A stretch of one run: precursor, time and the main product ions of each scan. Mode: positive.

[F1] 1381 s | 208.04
(107.007,37) | (123.060,61) |
(127.127,1000) | (131.172,127) |
(147.194,158) | (148.102,86) |
(149.041,70) | (151.182,57) |
(156.068,68) | (161.090,177) |
(162.104,38) | (163.166,59) |
(165.217,89) | (166.023,571) |
(166.950,748) | (174.020,39) |
(181.154,80)

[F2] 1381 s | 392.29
(149.064,1000) | (150.037,69) |
(166.995,221) | (278.908,173)

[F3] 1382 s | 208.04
(127.134,1000) | (131.081,83) |
(148.192,77) | (149.110,66) |
(161.045,353) | (161.991,65) |
(163.037,36) | (165.068,89) |
(165.968,838) | (166.895,727) |
(179.212,61) | (181.135,256)

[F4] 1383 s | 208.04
(123.053,87) | (125.120,32) |
(127.130,1000) | (131.142,47) |
(133.140,98) | (139.165,59) |
(145.156,44) | (147.048,130) |
(149.141,39) | (156.174,42) |
(161.062,227) | (161.992,47) |
(163.065,40) | (165.060,60) |
(166.013,636) | (166.954,1000) |
(179.062,98) | (181.118,120)

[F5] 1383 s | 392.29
(149.037,1000) | (149.982,79) |
(167.002,245) | (259.970,32) |
(278.943,193)

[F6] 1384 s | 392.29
(149.072,1000) | (150.038,85) |
(166.972,262) | (278.930,183)

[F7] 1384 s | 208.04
(127.116,1000) | (131.050,64) |
(135.159,31) | (145.006,55) |
(148.097,44) | (151.173,66) |
(156.042,40) | (160.979,262) |
(165.086,108) | (165.960,365) |
(166.893,807) | (171.042,57) |
(175.133,46) | (179.114,52) |
(181.222,46)

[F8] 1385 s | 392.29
(149.016,1000) | (150.061,70) |
(166.960,232) | (278.924,194)

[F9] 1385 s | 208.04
(95.105,41) | (109.105,35) |
(121.162,60) | (127.166,1000) |
(131.124,123) | (139.172,48) |
(149.066,96) | (151.198,78) |
(161.041,326) | (162.087,32) |
(163.133,76) | (165.191,99) |
(165.956,591) | (166.928,725) |
(171.194,88) | (174.181,57)

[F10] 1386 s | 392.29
(149.030,1000) | (150.050,70) |
(166.998,245) | (278.899,191)

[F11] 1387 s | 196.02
(121.130,39) | (138.160,37) |
(153.970,407) | (154.966,1000) |
(155.964,36) | (166.975,118)

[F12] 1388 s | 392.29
(148.991,1000) | (149.990,57) |
(167.003,233) | (278.843,188)

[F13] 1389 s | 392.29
(149.037,1000) | (150.004,69) |
(166.960,250) | (278.963,189)

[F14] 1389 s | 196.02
(135.167,40) | (139.942,31) |
(153.017,42) | (153.954,399) |
(154.969,1000) | (165.872,44) |
(167.121,33)

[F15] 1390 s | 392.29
(149.025,1000) | (150.034,70) |
(167.005,231) | (278.919,191)

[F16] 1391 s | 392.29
(149.037,1000) | (150.000,71) |
(167.022,260) | (278.913,183)

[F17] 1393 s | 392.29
(149.041,1000) | (150.088,70) |
(166.956,228) | (278.945,194)

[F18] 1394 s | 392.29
(148.997,1000) | (150.034,67) |
(166.971,231) | (278.872,173)

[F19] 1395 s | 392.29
(149.033,1000) | (149.973,67) |
(166.985,228) | (278.961,190)

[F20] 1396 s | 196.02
(135.015,48) | (139.157,48) |
(152.920,35) | (153.963,354) |
(154.922,1000)

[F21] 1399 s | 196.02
(133.129,39) | (139.150,116) |
(153.014,52) | (153.939,268) |
(154.953,1000) | (167.085,67) |
(175.034,33) | (175.819,31)

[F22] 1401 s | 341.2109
(121.117,166) | (131.141,32) |
(135.045,35) | (157.087,122) |
(159.172,168) | (167.119,1000) |
(173.073,59) | (183.163,63) |
(201.072,70) | (221.129,109) |
(231.153,79) | (249.131,127) |
(277.062,59) | (295.177,62) |
(299.183,77) | (300.024,59) |
(305.148,96)

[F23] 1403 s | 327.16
(123.120,114) | (171.102,127) |
(184.979,1000) | (195.002,129) |
(197.200,63) | (198.963,386) |
(211.071,173) | (213.073,474) |
(225.017,997) | (227.103,261) |
(239.006,164) | (253.037,256) |
(267.063,72) | (270.229,76) |
(281.181,107) | (284.963,81) |
(285.875,240) | (291.096,142)

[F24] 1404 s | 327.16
(123.107,110) | (130.986,79) |
(145.130,93) | (170.980,158) |
(185.016,940) | (198.984,418) |
(209.141,67) | (211.057,196) |
(213.005,381) | (225.039,1000) |
(227.126,246) | (238.996,151) |
(253.025,259) | (267.118,83) |
(270.165,85) | (281.269,98) |
(285.800,240) | (291.278,111)

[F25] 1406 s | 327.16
(111.130,112) | (123.083,89) |
(171.036,134) | (185.009,1000) |
(196.994,66) | (198.977,353) |
(211.011,124) | (213.162,317) |
(224.988,815) | (227.084,226) |
(235.119,73) | (239.111,70) |
(252.994,219) | (267.076,65) |
(273.253,73) | (281.114,123) |
(285.803,129) | (291.303,142)

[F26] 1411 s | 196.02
(133.163,35) | (149.026,45) |
(153.925,261) | (154.939,1000)

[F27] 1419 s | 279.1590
(149.011,860) | (166.994,1000) |
(236.096,59) | (237.878,42) |
(243.215,32) | (250.986,356) |
(252.204,30)

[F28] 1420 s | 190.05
(145.127,140) | (147.058,33) |
(148.090,58) | (149.050,1000) |
(149.960,115)

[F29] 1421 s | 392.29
(148.984,1000) | (150.048,65) |
(166.966,231) | (278.875,182)

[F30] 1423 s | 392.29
(149.048,1000) | (150.009,67) |
(166.990,244) | (278.981,192)

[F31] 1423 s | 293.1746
(149.047,852) | (167.018,1000) |
(219.126,59) | (237.109,49) |
(247.066,41) | (251.020,189) |
(251.891,39)

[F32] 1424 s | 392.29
(149.001,1000) | (150.045,75) |
(166.981,231) | (278.918,167) |
(279.896,36)

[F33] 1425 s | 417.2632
(191.045,38) | (246.956,69) |
(250.974,48) | (257.057,43) |
(259.079,123) | (269.033,67) |
(299.092,62) | (303.207,41) |
(313.129,1000) | (315.246,221) |
(325.186,67) | (331.247,220) |
(335.225,55) | (343.060,377) |
(357.109,50) | (361.062,389) |
(371.062,226) | (381.186,128)

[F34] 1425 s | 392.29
(149.030,1000) | (150.056,66) |
(166.972,228) | (278.940,180)

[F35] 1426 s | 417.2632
(243.091,46) | (246.908,68) |
(251.148,69) | (261.195,43) |
(268.967,96) | (286.229,52) |
(299.169,77) | (303.107,44) |
(313.151,1000) | (315.131,209) |
(325.159,68) | (331.141,320) |
(335.264,49) | (342.355,65) |
(343.040,341) | (361.030,396) |
(371.129,227) | (381.098,214)

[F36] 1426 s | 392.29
(149.021,1000) | (150.034,90) |
(166.966,223) | (278.876,180)

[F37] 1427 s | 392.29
(148.991,1000) | (150.059,81) |
(166.985,251) | (278.867,204) |
(280.069,31)

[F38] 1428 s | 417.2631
(190.937,60) | (247.086,68) |
(251.229,71) | (259.101,80) |
(261.197,64) | (269.038,75) |
(299.117,59) | (302.957,90) |
(313.156,1000) | (315.150,315) |
(325.065,54) | (331.167,323) |
(342.982,285) | (361.178,346) |
(371.114,219) | (375.965,45) |
(380.237,86) | (381.152,178)

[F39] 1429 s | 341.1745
(229.053,328) | (229.997,54) |
(285.051,1000) | (286.123,171)

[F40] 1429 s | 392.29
(149.031,1000) | (150.008,83) |
(166.992,241) | (278.846,200)

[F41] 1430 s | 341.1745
(229.040,306) | (230.053,41) |
(285.071,1000) | (286.113,157)

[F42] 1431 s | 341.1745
(229.051,290) | (230.060,34) |
(285.119,1000) | (286.032,137)

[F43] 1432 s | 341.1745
(229.058,304) | (230.097,34) |
(285.080,1000) | (286.040,152)

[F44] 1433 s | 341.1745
(228.996,296) | (230.099,45) |
(285.095,1000) | (286.094,162)

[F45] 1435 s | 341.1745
(229.053,282) | (230.055,48) |
(285.059,1000) | (286.105,167)

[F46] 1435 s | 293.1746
(148.993,1000) | (166.988,792) |
(251.002,113) | (252.010,36)

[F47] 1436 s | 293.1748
(121.080,102) | (149.017,1000) |
(166.930,785) | (247.139,32) |
(251.014,212) | (251.931,57)

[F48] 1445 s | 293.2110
(121.083,1000) | (122.109,64) |
(149.063,174) | (177.142,117) |
(233.138,36) | (250.989,50) |
(263.154,81)

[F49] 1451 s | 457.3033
(378.361,51) | (388.298,50) |
(399.116,1000) | (411.200,30) |
(413.213,30) | (415.125,131) |
(416.123,116) | (420.213,35) |
(421.215,33)

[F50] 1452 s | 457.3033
(194.016,46) | (207.174,38) |
(292.924,56) | (366.272,40) |
(374.182,52) | (376.241,90) |
(377.965,42) | (379.460,46) |
(397.138,75) | (399.009,1000) |
(401.165,58) | (409.908,56) |
(411.071,127) | (411.875,51) |
(413.279,73) | (415.184,202) |
(416.194,228) | (421.427,39)

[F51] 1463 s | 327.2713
(127.082,199) | (129.026,473) |
(141.187,198) | (143.186,215) |
(155.120,191) | (169.176,187) |
(199.164,171) | (213.077,304) |
(227.092,262) | (249.241,359) |
(253.102,244) | (267.301,181) |
(270.048,246) | (281.145,688) |
(285.772,632) | (291.174,861) |
(295.300,174) | (296.118,1000)

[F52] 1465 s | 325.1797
(212.144,63) | (268.132,554) |
(269.161,158) | (293.125,36) |
(294.145,41) | (295.105,1000) |
(296.117,195) | (309.213,37)

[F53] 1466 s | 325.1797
(212.077,36) | (268.183,348) |
(269.118,111) | (294.108,37) |
(295.154,1000) | (296.084,194)

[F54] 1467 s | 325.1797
(212.178,32) | (268.161,411) |
(269.143,115) | (293.097,33) |
(294.173,44) | (295.103,1000) |
(296.155,203) | (309.247,34)

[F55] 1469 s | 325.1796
(212.097,65) | (268.086,628) |
(269.162,181) | (294.133,39) |
(295.131,1000) | (296.123,189)

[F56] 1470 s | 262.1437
(146.005,139) | (160.067,34) |
(186.034,47) | (202.130,285) |
(203.102,166) | (206.021,1000) |
(207.094,158) | (219.066,56) |
(220.191,32) | (232.035,135) |
(246.138,65) | (247.064,61)

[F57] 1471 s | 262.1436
(146.137,135) | (160.183,43) |
(186.131,58) | (202.118,330) |
(203.099,179) | (205.084,39) |
(206.076,1000) | (207.037,102) |
(219.121,61) | (220.147,47) |
(232.169,178) | (233.078,31) |
(246.099,77) | (247.158,47)

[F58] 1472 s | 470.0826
(207.160,68) | (233.216,41) |
(310.968,45) | (321.078,46) |
(348.841,132) | (363.337,34) |
(365.301,35) | (391.246,139) |
(395.136,43) | (397.242,194) |
(403.188,53) | (423.118,123) |
(424.335,81) | (425.039,39) |
(427.915,157) | (428.742,1000) |
(438.085,37) | (444.388,54)

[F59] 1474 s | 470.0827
(321.272,91) | (348.997,327) |
(355.719,110) | (389.180,55) |
(391.216,182) | (395.755,70) |
(397.433,91) | (402.832,64) |
(406.896,67) | (410.885,71) |
(411.840,72) | (413.306,58) |
(423.425,110) | (425.215,107) |
(428.756,1000) | (429.352,68) |
(438.163,50) | (439.028,53)

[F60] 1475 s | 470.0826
(235.178,45) | (330.388,39) |
(348.911,330) | (365.352,90) |
(391.318,311) | (397.051,154) |
(398.297,126) | (401.117,131) |
(405.308,73) | (412.149,172) |
(423.244,185) | (424.244,49) |
(427.409,128) | (428.124,65) |
(428.852,1000) | (434.415,111) |
(440.345,78) | (442.213,42)

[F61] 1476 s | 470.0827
(231.025,87) | (250.944,89) |
(323.204,68) | (348.408,79) |
(348.941,156) | (370.736,121) |
(378.881,82) | (391.195,706) |
(393.385,99) | (401.076,81) |
(411.250,76) | (413.033,135) |
(414.226,77) | (423.069,171) |
(424.154,73) | (428.149,98) |
(428.790,1000) | (435.140,97)

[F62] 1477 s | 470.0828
(187.141,99) | (258.974,94) |
(321.158,189) | (332.869,117) |
(349.032,178) | (391.240,1000) |
(392.985,89) | (401.118,147) |
(402.154,96) | (412.919,139) |
(422.752,270) | (423.284,101) |
(425.179,142) | (428.139,323) |
(428.793,735) | (435.177,83) |
(441.013,165) | (442.676,91)

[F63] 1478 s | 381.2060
(269.101,588) | (270.075,101) |
(325.118,1000) | (326.089,208)

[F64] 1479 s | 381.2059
(269.065,611) | (270.069,104) |
(325.144,1000) | (326.157,192)

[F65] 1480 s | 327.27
(111.151,312) | (129.011,539) |
(141.059,316) | (143.082,248) |
(155.067,395) | (169.140,289) |
(185.166,183) | (199.202,207) |
(213.104,239) | (215.066,204) |
(227.054,473) | (249.190,481) |
(266.939,211) | (269.144,178) |
(270.118,401) | (281.248,859) |
(285.684,899) | (291.245,1000)

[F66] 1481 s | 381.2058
(269.112,621) | (270.050,97) |
(325.101,1000) | (326.164,204)

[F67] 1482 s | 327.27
(129.035,600) | (141.106,330) |
(143.075,163) | (157.044,189) |
(169.040,185) | (199.233,373) |
(213.052,301) | (214.981,230) |
(227.226,503) | (249.277,316) |
(267.176,361) | (270.124,434) |
(281.138,874) | (285.913,1000) |
(286.785,234) | (291.206,951) |
(296.300,201) | (299.170,175)

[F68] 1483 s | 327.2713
(111.104,330) | (129.148,524) |
(141.023,392) | (143.152,325) |
(155.199,378) | (157.146,208) |
(169.086,250) | (197.162,203) |
(213.154,413) | (227.116,351) |
(249.124,591) | (267.279,238) |
(270.086,238) | (281.237,854) |
(285.276,215) | (285.844,840) |
(286.763,217) | (291.294,1000)

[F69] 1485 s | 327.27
(101.125,164) | (129.065,531) |
(141.048,349) | (143.112,430) |
(157.096,165) | (169.098,354) |
(185.035,182) | (213.130,388) |
(227.264,449) | (249.186,363) |
(267.275,308) | (269.017,171) |
(270.289,335) | (281.173,906) |
(285.738,703) | (286.838,256) |
(291.198,1000) | (299.163,201)

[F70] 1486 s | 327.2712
(111.133,290) | (129.082,724) |
(141.159,348) | (142.957,320) |
(155.094,288) | (169.154,281) |
(213.178,276) | (227.053,400) |
(249.257,344) | (253.180,284) |
(267.169,433) | (269.084,239) |
(270.166,343) | (281.141,1000) |
(282.117,271) | (285.729,927) |
(286.920,259) | (291.150,982)

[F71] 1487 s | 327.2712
(101.017,238) | (111.035,256) |
(129.066,610) | (141.122,345) |
(143.065,267) | (155.114,337) |
(169.175,201) | (199.250,205) |
(213.087,476) | (227.224,377) |
(241.147,215) | (244.217,251) |
(249.190,483) | (267.188,202) |
(270.283,185) | (281.173,938) |
(285.834,780) | (291.195,1000)

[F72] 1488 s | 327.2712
(129.072,736) | (141.080,320) |
(143.134,298) | (155.074,525) |
(156.995,195) | (169.114,181) |
(213.040,349) | (227.146,331) |
(244.107,312) | (249.012,174) |
(253.109,435) | (267.088,229) |
(270.221,420) | (281.133,1000) |
(282.167,273) | (285.020,223) |
(285.837,979) | (291.179,938)

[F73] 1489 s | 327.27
(128.950,562) | (141.041,347) |
(143.088,227) | (155.089,431) |
(169.119,210) | (199.182,312) |
(213.095,429) | (215.125,150) |
(227.079,381) | (244.194,428) |
(245.138,319) | (267.157,247) |
(270.201,303) | (281.106,924) |
(285.782,738) | (286.866,246) |
(291.201,1000) | (292.171,179)

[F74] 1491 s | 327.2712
(111.105,274) | (129.071,508) |
(141.096,336) | (142.999,446) |
(155.137,477) | (169.024,238) |
(213.195,313) | (215.097,220) |
(227.120,352) | (244.170,381) |
(249.181,257) | (253.237,276) |
(267.153,250) | (270.092,241) |
(281.102,646) | (285.941,240) |
(291.260,1000) | (292.139,277)

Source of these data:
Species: Thalassiosira pseudonana
Instrument: Thermo Scientific LTQ FT Ultra
Method: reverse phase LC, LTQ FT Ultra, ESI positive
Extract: 90:10 water:acetonitrile
Study: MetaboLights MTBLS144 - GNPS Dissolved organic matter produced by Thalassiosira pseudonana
